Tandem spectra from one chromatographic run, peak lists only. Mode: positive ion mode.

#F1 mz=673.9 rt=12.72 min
• (130.0,1481)
• (136.1,1344)
• (144.0,1252)
• (159.0,2597)
• (179.1,1367)
• (199.0,1344)
• (201.0,9999)
• (227.0,4235)
• (228.0,1252)
• (245.0,1116)
• (266.0,7060)
• (301.2,1435)
• (336.9,2483)
• (362.9,1389)
• (404.9,1299)
• (418.3,1207)
• (431.9,1435)
• (461.8,1161)
• (473.0,1185)
• (557.4,1185)
• (670.6,5991)
• (671.6,6581)

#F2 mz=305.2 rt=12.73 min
• (91.1,3452)
• (151.1,3166)
• (188.1,4819)
• (212.0,3166)
• (212.2,9999)
• (213.2,4531)
• (240.1,2805)
• (265.9,2590)
• (305.2,6835)

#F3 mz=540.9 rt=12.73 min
• (122.1,2372)
• (130.0,5253)
• (135.0,2153)
• (159.0,2300)
• (201.0,9999)
• (201.0,2007)
• (202.0,1898)
• (219.0,3833)
• (222.9,1898)
• (225.0,2080)
• (226.9,3540)
• (230.9,1752)
• (246.0,1715)
• (247.1,1861)
• (254.3,1970)
• (271.0,4160)
• (362.9,1861)
• (431.2,1788)
• (436.5,1788)
• (441.2,1715)
• (474.3,2263)
• (495.3,1861)

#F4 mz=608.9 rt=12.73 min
• (130.0,1120)
• (135.0,960)
• (159.0,1999)
• (198.0,1008)
• (201.0,9999)
• (202.0,912)
• (203.0,912)
• (210.9,832)
• (227.0,2032)
• (266.0,2336)
• (271.0,1744)
• (336.9,1616)
• (337.0,1024)
• (338.9,832)
• (362.9,1120)
• (373.0,1008)
• (404.9,928)
• (406.9,1248)
• (444.9,816)
• (520.6,1056)
• (534.9,832)
• (606.7,880)

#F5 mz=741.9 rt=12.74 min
• (159.0,2832)
• (164.1,2412)
• (201.0,4685)
• (227.0,9999)
• (266.0,4021)
• (271.0,4160)
• (277.1,2378)
• (336.9,2203)
• (362.9,4755)
• (381.3,4719)
• (401.9,4614)
• (404.9,2203)
• (404.9,2588)
• (447.0,2027)
• (469.9,2761)
• (472.9,1993)
• (613.9,1958)
• (666.9,2168)
• (670.6,4370)
• (671.6,2483)
• (698.6,2063)
• (739.6,3776)

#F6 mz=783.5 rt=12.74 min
• (135.0,3154)
• (177.0,1672)
• (189.1,1640)
• (227.0,3501)
• (255.0,2145)
• (266.0,1672)
• (271.0,1640)
• (277.2,2334)
• (294.9,1955)
• (366.0,2176)
• (375.9,2240)
• (378.9,1734)
• (404.9,2334)
• (430.9,2776)
• (437.2,1734)
• (447.9,2208)
• (574.9,2145)
• (597.5,1672)
• (647.6,9999)
• (647.9,1893)
• (648.6,3755)
• (650.6,2461)

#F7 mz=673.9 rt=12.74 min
• (130.0,3755)
• (159.0,2339)
• (164.1,2123)
• (165.1,1692)
• (201.0,9599)
• (227.0,9999)
• (264.3,1723)
• (266.0,7475)
• (333.2,1600)
• (336.9,5537)
• (337.9,1570)
• (362.9,2062)
• (366.9,1877)
• (376.0,1631)
• (399.2,1723)
• (403.2,1570)
• (404.9,2553)
• (407.0,1692)
• (472.9,1600)
• (624.8,1570)
• (626.5,1570)
• (671.6,2861)

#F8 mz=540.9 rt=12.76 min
• (130.0,2746)
• (131.0,2568)
• (135.0,5810)
• (159.0,5991)
• (180.1,2433)
• (198.0,2883)
• (201.0,9413)
• (202.0,2478)
• (227.0,9999)
• (240.0,1982)
• (266.0,2522)
• (271.0,3423)
• (283.3,2568)
• (284.1,2433)
• (294.9,2071)
• (300.3,2071)
• (353.2,1892)
• (403.3,2116)
• (408.2,1847)
• (522.6,2207)
• (538.6,2297)
• (540.8,1982)

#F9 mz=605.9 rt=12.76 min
• (123.0,1421)
• (130.0,5488)
• (133.0,1393)
• (135.0,1560)
• (140.1,1810)
• (159.0,3203)
• (163.1,1393)
• (198.0,1671)
• (199.0,1782)
• (201.0,9999)
• (208.9,1782)
• (227.0,4011)
• (266.0,6518)
• (284.3,2005)
• (285.3,1615)
• (311.9,1449)
• (336.9,1810)
• (352.9,1449)
• (362.9,1421)
• (375.1,1504)
• (534.9,1560)
• (603.3,1727)

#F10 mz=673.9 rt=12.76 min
• (130.0,2024)
• (199.9,1642)
• (201.0,9999)
• (227.0,9120)
• (228.0,2405)
• (264.3,1612)
• (266.0,6069)
• (268.1,1759)
• (268.7,1612)
• (294.9,1700)
• (295.3,2024)
• (330.3,1817)
• (336.9,3371)
• (341.0,1642)
• (367.9,1730)
• (400.4,1700)
• (401.9,2287)
• (509.6,1847)
• (639.8,1700)
• (670.6,2317)
• (671.3,1730)
• (671.6,2697)

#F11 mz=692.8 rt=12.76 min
• (135.0,2805)
• (136.1,1616)
• (143.0,2225)
• (147.0,1830)
• (174.9,1830)
• (175.0,1616)
• (189.1,1647)
• (201.0,2866)
• (216.9,4177)
• (217.1,1738)
• (227.0,9999)
• (271.0,1677)
• (284.9,2439)
• (323.1,2042)
• (376.9,1647)
• (498.9,1708)
• (514.3,1799)
• (527.9,2042)
• (540.9,2347)
• (569.4,1738)
• (690.8,2439)
• (691.3,1769)

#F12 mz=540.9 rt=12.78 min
• (130.0,3503)
• (133.0,1715)
• (135.0,7187)
• (151.0,1935)
• (159.0,4526)
• (201.0,9999)
• (223.1,2043)
• (227.0,4343)
• (245.0,1788)
• (264.0,2408)
• (266.0,1898)
• (271.0,1935)
• (282.3,1898)
• (298.9,1935)
• (305.9,2116)
• (310.9,2153)
• (336.9,2993)
• (430.8,1898)
• (482.5,1825)
• (493.6,1825)
• (538.4,1752)
• (538.6,2372)

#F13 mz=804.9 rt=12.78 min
• (107.0,2788)
• (159.0,6777)
• (226.9,3225)
• (227.0,9999)
• (294.9,4863)
• (362.9,7812)
• (363.9,3332)
• (404.9,3496)
• (430.9,2788)
• (430.9,3332)
• (462.9,3442)
• (464.9,2895)
• (498.9,3169)
• (498.9,3169)
• (499.9,3169)
• (530.0,2895)
• (531.9,3059)
• (601.9,3005)
• (608.9,3552)
• (634.9,4043)
• (667.4,4206)
• (702.9,3059)

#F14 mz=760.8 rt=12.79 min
• (159.0,3413)
• (184.1,5239)
• (193.0,2341)
• (200.9,2262)
• (227.0,9999)
• (287.0,2341)
• (294.9,2500)
• (354.9,2262)
• (362.9,4008)
• (401.9,2580)
• (404.9,2182)
• (420.9,4126)
• (428.2,2580)
• (431.9,2182)
• (432.9,2341)
• (468.9,2182)
• (472.9,4880)
• (498.9,2221)
• (508.9,2739)
• (512.8,2221)
• (516.8,2301)
• (760.7,2459)

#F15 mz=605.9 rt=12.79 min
• (130.0,1369)
• (133.0,1561)
• (141.0,1369)
• (159.0,3918)
• (198.0,3835)
• (201.0,9999)
• (209.1,1644)
• (227.0,6767)
• (230.9,1644)
• (264.3,1424)
• (264.9,1644)
• (265.9,1561)
• (266.0,7699)
• (324.2,1506)
• (338.4,1479)
• (362.9,1918)
• (420.9,1343)
• (461.1,1616)
• (466.9,1589)
• (540.3,1315)
• (603.4,1424)
• (606.3,1452)

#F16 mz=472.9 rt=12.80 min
• (116.0,1925)
• (130.0,5117)
• (133.0,1971)
• (135.0,9999)
• (159.0,1783)
• (198.0,1455)
• (199.7,1971)
• (201.0,6664)
• (202.0,2301)
• (203.4,1267)
• (227.0,1877)
• (227.9,2301)
• (267.0,1925)
• (271.0,1643)
• (327.2,1831)
• (329.2,1361)
• (337.2,1783)
• (352.9,1691)
• (378.2,2956)
• (413.2,1971)
• (428.3,1643)
• (471.4,1691)

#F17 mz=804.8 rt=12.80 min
• (159.0,4179)
• (227.0,9999)
• (242.9,2541)
• (253.1,2418)
• (279.2,2008)
• (294.9,2500)
• (325.1,2090)
• (362.9,3237)
• (381.3,3073)
• (430.9,2295)
• (498.9,2583)
• (541.0,2295)
• (571.9,2171)
• (588.9,2171)
• (599.9,2090)
• (634.9,2500)
• (648.6,2254)
• (650.9,2336)
• (670.6,2049)
• (680.4,2827)
• (707.8,2458)
• (757.3,2171)

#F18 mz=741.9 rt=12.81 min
• (201.0,3889)
• (227.0,9999)
• (235.1,1944)
• (242.9,1771)
• (266.0,8124)
• (271.0,2917)
• (276.2,2291)
• (294.9,1771)
• (335.0,1909)
• (336.9,7118)
• (362.9,5136)
• (379.9,1805)
• (402.0,3264)
• (404.9,3193)
• (472.9,3994)
• (489.9,2257)
• (490.9,2291)
• (524.6,2014)
• (613.1,2291)
• (670.6,1805)
• (672.6,1841)
• (707.9,1805)

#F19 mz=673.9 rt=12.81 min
• (147.0,2418)
• (159.0,5620)
• (177.1,1765)
• (201.0,7485)
• (202.9,1960)
• (227.0,9247)
• (228.0,3235)
• (266.0,6796)
• (266.2,1797)
• (269.0,1797)
• (294.9,2844)
• (310.9,1929)
• (333.9,2190)
• (336.9,9999)
• (362.9,2712)
• (366.9,1863)
• (420.9,2059)
• (430.9,1896)
• (448.9,1765)
• (462.3,2287)
• (556.8,1797)
• (671.6,4411)

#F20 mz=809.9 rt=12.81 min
• (130.0,3425)
• (135.1,2314)
• (150.1,9999)
• (150.2,3103)
• (151.1,2917)
• (159.0,5463)
• (227.0,7270)
• (266.0,4628)
• (336.9,7363)
• (353.3,2361)
• (354.9,2639)
• (362.9,3332)
• (378.9,2732)
• (401.9,4907)
• (404.9,4768)
• (406.9,2453)
• (498.9,2407)
• (540.9,4306)
• (608.2,2824)
• (608.9,2361)
• (709.4,3842)
• (712.4,3147)

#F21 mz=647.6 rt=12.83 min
• (205.0,892)
• (227.0,3042)
• (242.9,2021)
• (244.9,965)
• (266.0,2021)
• (271.0,965)
• (295.0,1038)
• (305.1,1056)
• (310.9,984)
• (351.2,1402)
• (375.9,1821)
• (376.9,929)
• (378.9,1511)
• (398.9,1056)
• (404.9,929)
• (430.9,911)
• (576.3,1001)
• (602.8,1038)
• (631.6,947)
• (644.6,2186)
• (645.6,1894)
• (647.6,9999)

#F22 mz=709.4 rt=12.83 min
• (106.9,3332)
• (147.1,3081)
• (216.9,4150)
• (226.9,6479)
• (232.9,2893)
• (247.7,3208)
• (271.0,3523)
• (272.0,4401)
• (288.0,3332)
• (300.9,3523)
• (325.0,2956)
• (378.9,3396)
• (439.2,3647)
• (503.2,2956)
• (548.8,3020)
• (549.8,3271)
• (552.3,3711)
• (644.6,4213)
• (669.5,3081)
• (706.5,3081)
• (707.5,2956)
• (709.4,9999)

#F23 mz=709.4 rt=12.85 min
• (91.0,3059)
• (130.0,2330)
• (135.0,2815)
• (150.1,2717)
• (201.0,3059)
• (227.0,7719)
• (242.9,3398)
• (266.0,2961)
• (295.9,2281)
• (326.9,2671)
• (371.9,2961)
• (378.9,3398)
• (394.9,2766)
• (396.9,2573)
• (420.9,2427)
• (437.2,2524)
• (495.3,2524)
• (644.8,2475)
• (666.9,3496)
• (706.4,2330)
• (709.3,2379)
• (709.4,9999)

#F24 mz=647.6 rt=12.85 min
• (201.0,4243)
• (227.0,5424)
• (244.0,1817)
• (265.3,1543)
• (266.0,2700)
• (271.0,1625)
• (294.9,1433)
• (306.0,1433)
• (306.9,1488)
• (308.9,1488)
• (309.0,1515)
• (310.0,1570)
• (357.2,1570)
• (383.9,1488)
• (455.2,1763)
• (505.9,1625)
• (525.6,1460)
• (544.9,1433)
• (644.6,3056)
• (645.6,4243)
• (647.5,3525)
• (647.6,9999)

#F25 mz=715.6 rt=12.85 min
• (198.0,1390)
• (227.0,3537)
• (242.9,2463)
• (244.0,1390)
• (266.0,1561)
• (266.9,1561)
• (271.0,1219)
• (310.9,1512)
• (325.2,1512)
• (353.9,1415)
• (362.9,1708)
• (392.9,1317)
• (434.9,1610)
• (447.9,1683)
• (519.0,1293)
• (592.8,1317)
• (644.6,1805)
• (647.6,9999)
• (648.6,3269)
• (649.6,1537)
• (650.6,1463)
• (712.4,1244)

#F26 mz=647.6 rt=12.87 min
• (107.0,1030)
• (159.0,2435)
• (201.0,2317)
• (227.0,3286)
• (264.3,1109)
• (282.3,2336)
• (294.1,1366)
• (311.2,1089)
• (330.9,1228)
• (334.9,1168)
• (349.2,1109)
• (378.9,1069)
• (385.2,1069)
• (439.2,1387)
• (459.2,1089)
• (472.9,1307)
• (515.1,1030)
• (518.9,1089)
• (645.3,1267)
• (645.6,1584)
• (647.5,1366)
• (647.6,9999)

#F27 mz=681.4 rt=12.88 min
• (135.0,4191)
• (147.1,2384)
• (200.9,2076)
• (211.1,2153)
• (227.0,7001)
• (242.9,2230)
• (266.0,1999)
• (272.0,3769)
• (352.9,2807)
• (362.9,2614)
• (378.9,2346)
• (381.1,3615)
• (381.3,2192)
• (430.9,2076)
• (432.2,2153)
• (463.0,2578)
• (544.8,2269)
• (615.5,2115)
• (665.4,1999)
• (679.4,3691)
• (679.5,3269)
• (681.4,9999)

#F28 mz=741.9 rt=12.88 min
• (130.0,1804)
• (135.0,1898)
• (201.0,5410)
• (227.0,8227)
• (262.9,1772)
• (264.9,1772)
• (266.0,9999)
• (271.0,1772)
• (325.1,2025)
• (336.9,3449)
• (337.3,1741)
• (362.9,2627)
• (364.9,1645)
• (383.2,1867)
• (401.9,4494)
• (404.9,3796)
• (430.9,4936)
• (438.2,2025)
• (572.9,1772)
• (586.9,1772)
• (697.5,1645)
• (738.5,2279)

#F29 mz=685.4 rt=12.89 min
• (135.1,1849)
• (147.1,2157)
• (148.1,2261)
• (150.1,3288)
• (162.9,2192)
• (227.0,4348)
• (281.1,2329)
• (325.1,1849)
• (336.9,1781)
• (354.9,2054)
• (362.9,2192)
• (366.9,1747)
• (472.9,2020)
• (617.5,4453)
• (618.5,2261)
• (619.5,2773)
• (620.5,2466)
• (682.4,3081)
• (683.4,1781)
• (683.6,2671)
• (685.4,9999)
• (685.7,1849)

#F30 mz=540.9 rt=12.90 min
• (130.0,1329)
• (133.0,1463)
• (134.0,1081)
• (159.0,1329)
• (160.0,1081)
• (176.0,1194)
• (198.0,1103)
• (201.0,9999)
• (202.0,1149)
• (203.0,1126)
• (208.9,1058)
• (227.0,2364)
• (230.9,1937)
• (237.0,1418)
• (266.0,1487)
• (268.9,1036)
• (271.0,2455)
• (298.9,1261)
• (336.9,1442)
• (482.0,1554)
• (482.5,1149)
• (540.9,1780)

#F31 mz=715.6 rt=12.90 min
• (150.1,1301)
• (159.0,1854)
• (209.9,1105)
• (227.0,2110)
• (230.9,1656)
• (240.0,1203)
• (243.9,2149)
• (245.0,1124)
• (311.0,1065)
• (329.2,1124)
• (336.9,1440)
• (378.9,1341)
• (379.9,1341)
• (413.3,1223)
• (430.9,1341)
• (509.3,1065)
• (537.9,1065)
• (546.9,1203)
• (601.6,1164)
• (645.6,1282)
• (647.6,9999)
• (648.6,5898)

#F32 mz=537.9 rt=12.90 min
• (103.0,1728)
• (115.9,1627)
• (130.0,6069)
• (142.9,1864)
• (159.0,1932)
• (168.0,1694)
• (198.0,2812)
• (201.0,9999)
• (209.1,1864)
• (222.0,1661)
• (224.6,1864)
• (227.0,4575)
• (254.3,2949)
• (266.0,2644)
• (268.3,1763)
• (282.3,1694)
• (282.3,2440)
• (284.3,1559)
• (324.1,2135)
• (489.9,1694)
• (517.3,1593)
• (537.6,1797)

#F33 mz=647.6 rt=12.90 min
• (185.0,1316)
• (201.0,2798)
• (227.0,2440)
• (271.0,1316)
• (282.3,2296)
• (295.0,1363)
• (310.0,1627)
• (310.9,1291)
• (330.2,1363)
• (331.1,1363)
• (336.9,1411)
• (366.9,1603)
• (390.2,1650)
• (417.3,1291)
• (434.9,1388)
• (522.8,1316)
• (644.6,1698)
• (645.5,1220)
• (645.6,2727)
• (647.4,1627)
• (647.6,9999)
• (647.8,1483)

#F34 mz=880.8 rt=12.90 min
• (130.0,3960)
• (150.1,4094)
• (159.0,3825)
• (174.9,3557)
• (217.1,3757)
• (227.0,9462)
• (284.9,3691)
• (294.9,4899)
• (362.9,9999)
• (430.9,5703)
• (472.9,4631)
• (486.9,3623)
• (537.9,5165)
• (540.9,4294)
• (566.9,5571)
• (606.0,6176)
• (608.9,8656)
• (746.9,6176)
• (810.6,4294)
• (878.6,3891)
• (878.7,3757)
• (880.9,3960)

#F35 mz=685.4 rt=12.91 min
• (106.9,3659)
• (150.1,4248)
• (151.1,4118)
• (159.0,3464)
• (192.9,3203)
• (200.9,4182)
• (216.9,4118)
• (226.9,5751)
• (297.3,3725)
• (336.9,6601)
• (343.1,3530)
• (362.9,5161)
• (381.3,3332)
• (434.9,3593)
• (494.9,4052)
• (498.9,3530)
• (600.8,3398)
• (619.5,9999)
• (620.5,4641)
• (621.4,4379)
• (683.4,7714)
• (685.4,9608)

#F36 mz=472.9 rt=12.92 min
• (108.0,3332)
• (125.1,4028)
• (130.0,7011)
• (131.0,2707)
• (135.0,9999)
• (159.0,3332)
• (201.0,9374)
• (203.0,4096)
• (226.0,4306)
• (237.1,4443)
• (256.1,3681)
• (265.1,2986)
• (269.0,3471)
• (325.2,4096)
• (339.3,3610)
• (339.4,4096)
• (357.2,2639)
• (369.2,4375)
• (375.3,5488)
• (458.2,4443)
• (471.3,2846)
• (471.3,5000)

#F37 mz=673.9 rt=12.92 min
• (130.0,3178)
• (136.1,2053)
• (198.0,1821)
• (201.0,9633)
• (227.0,9999)
• (228.0,1854)
• (266.0,9604)
• (267.0,1523)
• (267.0,2152)
• (268.0,2119)
• (299.0,2218)
• (316.9,1589)
• (336.9,5463)
• (430.9,2614)
• (434.9,2549)
• (460.8,1655)
• (464.2,1622)
• (505.9,1920)
• (542.5,2020)
• (584.8,1821)
• (671.6,1622)
• (673.6,1622)

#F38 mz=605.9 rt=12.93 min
• (159.0,2140)
• (198.0,2101)
• (199.0,2257)
• (201.0,7197)
• (227.0,9999)
• (242.9,2296)
• (266.0,1985)
• (329.9,2101)
• (336.9,7821)
• (337.9,2024)
• (362.9,2140)
• (375.2,2451)
• (401.9,4318)
• (404.9,3774)
• (470.0,2179)
• (472.9,2101)
• (503.3,2724)
• (535.9,2218)
• (603.4,2101)
• (603.4,2024)
• (604.4,2724)
• (606.2,2101)

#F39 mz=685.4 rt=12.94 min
• (130.0,2676)
• (147.1,2368)
• (159.0,4472)
• (163.0,2280)
• (163.1,2412)
• (216.9,2939)
• (227.0,3772)
• (230.9,3115)
• (271.0,2062)
• (329.2,2676)
• (337.0,2324)
• (434.9,2192)
• (436.9,2719)
• (459.9,2106)
• (466.7,2236)
• (479.3,2412)
• (570.9,2106)
• (618.5,2236)
• (683.4,3464)
• (683.5,2368)
• (683.6,2106)
• (685.4,9999)

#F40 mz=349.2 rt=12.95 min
• (121.1,1706)
• (149.1,1507)
• (174.1,1666)
• (193.1,1627)
• (230.1,2262)
• (254.4,238)
• (261.1,1865)
• (273.0,238)
• (347.3,1983)
• (349.2,9999)
• (349.3,873)

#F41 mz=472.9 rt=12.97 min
• (130.0,6376)
• (134.0,3549)
• (135.0,7172)
• (151.1,3115)
• (159.0,3188)
• (198.0,4204)
• (199.0,3984)
• (201.0,9999)
• (227.0,3479)
• (240.9,2680)
• (249.1,3479)
• (266.0,3044)
• (271.0,3261)
• (284.9,2898)
• (356.1,3115)
• (433.3,2971)
• (470.3,3261)
• (470.3,2827)
• (471.3,4782)
• (472.8,2680)
• (473.2,3188)
• (473.3,2754)

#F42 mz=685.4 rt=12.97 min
• (150.1,2010)
• (155.5,1549)
• (159.0,1440)
• (201.0,2256)
• (217.9,1385)
• (227.0,9999)
• (266.0,1467)
• (276.9,1467)
• (295.0,1576)
• (355.2,1631)
• (410.9,1549)
• (416.9,1658)
• (453.3,1467)
• (466.2,1603)
• (619.5,1440)
• (620.5,2256)
• (682.4,2010)
• (683.5,1875)
• (685.1,1766)
• (685.4,6957)
• (685.6,1440)
• (685.8,2336)

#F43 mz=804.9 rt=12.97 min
• (136.1,1870)
• (159.0,3166)
• (227.0,9999)
• (229.0,1870)
• (239.1,1870)
• (266.0,1835)
• (336.9,2230)
• (349.0,2337)
• (362.9,2265)
• (430.9,4531)
• (443.9,1835)
• (475.2,2014)
• (476.0,1870)
• (498.9,1798)
• (515.0,2481)
• (635.9,2086)
• (667.0,1942)
• (669.2,2014)
• (673.9,2123)
• (762.8,1763)
• (802.5,2014)
• (802.7,2051)

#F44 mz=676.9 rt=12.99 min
• (108.0,3667)
• (159.0,2489)
• (201.0,5327)
• (218.9,2619)
• (227.0,4846)
• (266.0,4367)
• (271.0,2839)
• (333.9,3581)
• (334.9,2751)
• (336.9,9999)
• (337.9,2751)
• (338.9,2314)
• (340.0,2314)
• (362.9,4453)
• (401.9,4846)
• (404.9,5371)
• (407.0,2751)
• (472.9,3537)
• (540.9,3581)
• (566.9,2270)
• (574.9,2358)
• (608.9,2883)

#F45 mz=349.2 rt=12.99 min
• (159.0,6616)
• (164.9,2756)
• (187.1,2519)
• (241.1,3464)
• (305.1,3464)
• (349.2,9999)

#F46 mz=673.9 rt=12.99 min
• (135.0,1866)
• (159.0,4226)
• (201.0,9647)
• (227.0,9999)
• (231.1,1866)
• (240.0,1936)
• (242.9,2394)
• (266.0,8627)
• (269.0,3767)
• (332.3,1936)
• (332.9,2148)
• (336.9,5209)
• (362.9,1971)
• (362.9,2324)
• (385.1,2218)
• (405.1,1971)
• (430.9,1866)
• (434.9,2182)
• (447.9,2289)
• (515.0,2148)
• (574.9,2077)
• (670.6,2571)

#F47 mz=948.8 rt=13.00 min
• (227.0,9560)
• (362.9,6249)
• (404.9,3813)
• (430.9,6376)
• (446.9,3437)
• (540.9,3374)
• (605.9,3813)
• (609.9,5126)
• (673.9,4687)
• (676.8,3562)
• (676.9,4624)
• (744.9,9999)
• (770.9,3188)
• (784.6,3437)
• (810.6,3938)
• (841.8,3750)
• (866.2,3813)
• (879.6,3437)
• (880.8,3501)
• (887.2,3562)
• (902.8,3313)
• (948.7,3686)

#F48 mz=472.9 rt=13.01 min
• (130.0,3354)
• (134.0,3049)
• (135.0,7074)
• (159.0,2622)
• (201.0,9999)
• (227.0,3901)
• (235.2,3720)
• (266.9,1708)
• (270.0,2866)
• (271.0,2195)
• (282.1,1769)
• (284.9,1950)
• (312.9,3598)
• (322.1,1769)
• (355.0,2378)
• (355.2,2195)
• (432.0,1830)
• (453.2,2317)
• (470.3,2561)
• (471.3,3110)
• (471.3,2805)
• (473.2,2500)

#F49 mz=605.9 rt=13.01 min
• (130.0,3776)
• (133.0,1258)
• (161.0,1350)
• (162.9,1578)
• (183.4,1487)
• (198.0,1167)
• (201.0,9999)
• (202.0,1144)
• (225.0,1144)
• (227.0,7641)
• (230.9,1305)
• (266.0,4233)
• (268.0,1213)
• (269.0,1282)
• (309.2,1533)
• (333.1,1236)
• (336.9,1556)
• (347.3,1442)
• (372.9,1236)
• (488.8,1465)
• (539.3,1282)
• (596.8,1258)

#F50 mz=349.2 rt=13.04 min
• (140.1,2553)
• (159.0,2340)
• (163.0,2340)
• (215.0,1617)
• (218.0,2213)
• (230.1,1701)
• (241.1,1489)
• (335.1,1744)
• (335.1,1958)
• (349.2,9999)
• (349.2,2256)
• (349.3,553)

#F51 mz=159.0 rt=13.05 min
• (119.1,4113)
• (121.1,4177)
• (144.1,3100)
• (145.1,9999)
• (146.1,9936)
• (156.1,3859)

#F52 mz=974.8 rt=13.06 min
• (199.0,1210)
• (216.9,1080)
• (227.0,6005)
• (294.9,1512)
• (362.9,3195)
• (363.9,1080)
• (430.9,9999)
• (431.9,1382)
• (474.9,1446)
• (496.9,1210)
• (498.9,2181)
• (556.9,1080)
• (566.9,5937)
• (567.9,1274)
• (570.8,1274)
• (630.6,2138)
• (634.9,3779)
• (647.5,1210)
• (702.9,2246)
• (769.7,1231)
• (770.9,2030)
• (791.5,1102)

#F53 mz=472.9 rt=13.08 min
• (135.0,2231)
• (153.0,1242)
• (159.0,1137)
• (174.9,1452)
• (201.0,9999)
• (202.0,1389)
• (227.0,3852)
• (227.0,1432)
• (227.1,1074)
• (266.0,1095)
• (269.0,989)
• (271.0,1999)
• (312.9,947)
• (312.9,969)
• (314.2,1031)
• (314.9,1116)
• (330.9,969)
• (336.9,1095)
• (389.1,969)
• (398.2,989)
• (404.9,989)
• (473.3,1221)

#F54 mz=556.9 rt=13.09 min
• (129.0,2876)
• (159.0,4541)
• (201.0,4582)
• (216.9,9584)
• (217.9,2541)
• (227.0,9999)
• (230.9,2458)
• (263.1,2125)
• (294.9,2790)
• (298.9,3501)
• (308.9,5458)
• (337.9,2250)
• (344.9,1958)
• (366.9,3125)
• (380.9,1916)
• (446.1,2084)
• (472.1,2125)
• (472.9,2624)
• (473.0,1958)
• (482.8,1875)
• (517.2,2541)
• (556.5,2125)

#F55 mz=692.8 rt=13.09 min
• (136.1,1656)
• (159.0,4367)
• (177.0,1898)
• (201.0,2108)
• (209.0,1867)
• (216.9,3042)
• (218.9,2590)
• (227.0,9999)
• (284.9,2469)
• (294.9,2590)
• (298.9,1626)
• (336.9,2590)
• (352.9,3103)
• (362.9,2890)
• (374.9,2079)
• (409.2,1777)
• (422.9,3103)
• (446.9,1626)
• (472.9,2319)
• (490.8,1597)
• (524.9,2800)
• (592.8,1656)

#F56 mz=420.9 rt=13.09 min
• (123.0,1512)
• (149.0,3025)
• (150.1,2688)
• (159.0,3864)
• (160.0,2436)
• (211.1,2269)
• (215.0,1848)
• (216.9,9999)
• (218.9,3781)
• (227.0,7392)
• (230.9,1555)
• (240.9,3908)
• (301.1,1681)
• (310.1,1806)
• (330.9,2185)
• (356.1,1722)
• (359.3,1681)
• (387.2,2479)
• (419.2,2815)
• (419.3,2353)
• (420.7,1597)
• (421.2,2016)

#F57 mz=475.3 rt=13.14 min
• (133.0,523)
• (137.1,428)
• (141.0,303)
• (159.0,1481)
• (161.0,387)
• (162.9,357)
• (174.9,315)
• (201.0,1267)
• (201.0,274)
• (202.0,625)
• (227.0,315)
• (245.0,280)
• (250.9,327)
• (254.9,363)
• (271.0,285)
• (298.9,280)
• (298.9,274)
• (302.1,351)
• (325.1,274)
• (406.2,440)
• (473.2,446)
• (475.3,9999)

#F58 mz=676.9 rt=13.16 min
• (86.4,512)
• (147.0,462)
• (159.0,1858)
• (174.9,479)
• (201.0,9999)
• (202.0,727)
• (227.0,2842)
• (238.9,545)
• (242.9,900)
• (268.9,1222)
• (310.9,859)
• (336.9,5615)
• (337.9,520)
• (362.9,760)
• (380.9,520)
• (404.9,1957)
• (405.9,504)
• (472.9,603)
• (514.9,1131)
• (519.1,454)
• (524.9,454)
• (624.8,603)

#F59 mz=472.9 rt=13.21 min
• (107.0,2197)
• (130.0,1160)
• (133.0,1581)
• (135.0,1383)
• (159.0,2247)
• (175.0,2074)
• (201.0,9999)
• (227.0,2494)
• (232.9,1235)
• (280.9,1432)
• (310.9,1333)
• (312.9,1357)
• (322.8,1531)
• (323.1,1086)
• (329.9,1284)
• (330.8,1383)
• (330.9,2370)
• (348.9,1654)
• (362.8,1333)
• (405.2,1432)
• (408.9,1086)
• (453.2,1235)

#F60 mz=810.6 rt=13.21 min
• (147.0,4758)
• (159.0,4096)
• (184.1,4187)
• (201.0,4458)
• (208.0,3252)
• (227.0,9999)
• (271.0,2680)
• (336.9,6567)
• (362.9,3222)
• (404.9,2529)
• (430.9,2771)
• (430.9,4338)
• (472.9,5419)
• (625.5,3252)
• (627.5,4035)
• (750.5,2981)
• (751.5,5209)
• (752.5,2710)
• (753.5,2529)
• (807.6,3342)
• (808.6,4848)
• (810.6,9940)

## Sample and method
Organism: Homo sapiens
Acquired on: maXis
Preparation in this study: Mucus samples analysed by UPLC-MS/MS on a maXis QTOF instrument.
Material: lung mucus (sputum)
Data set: CF sinusitis samples
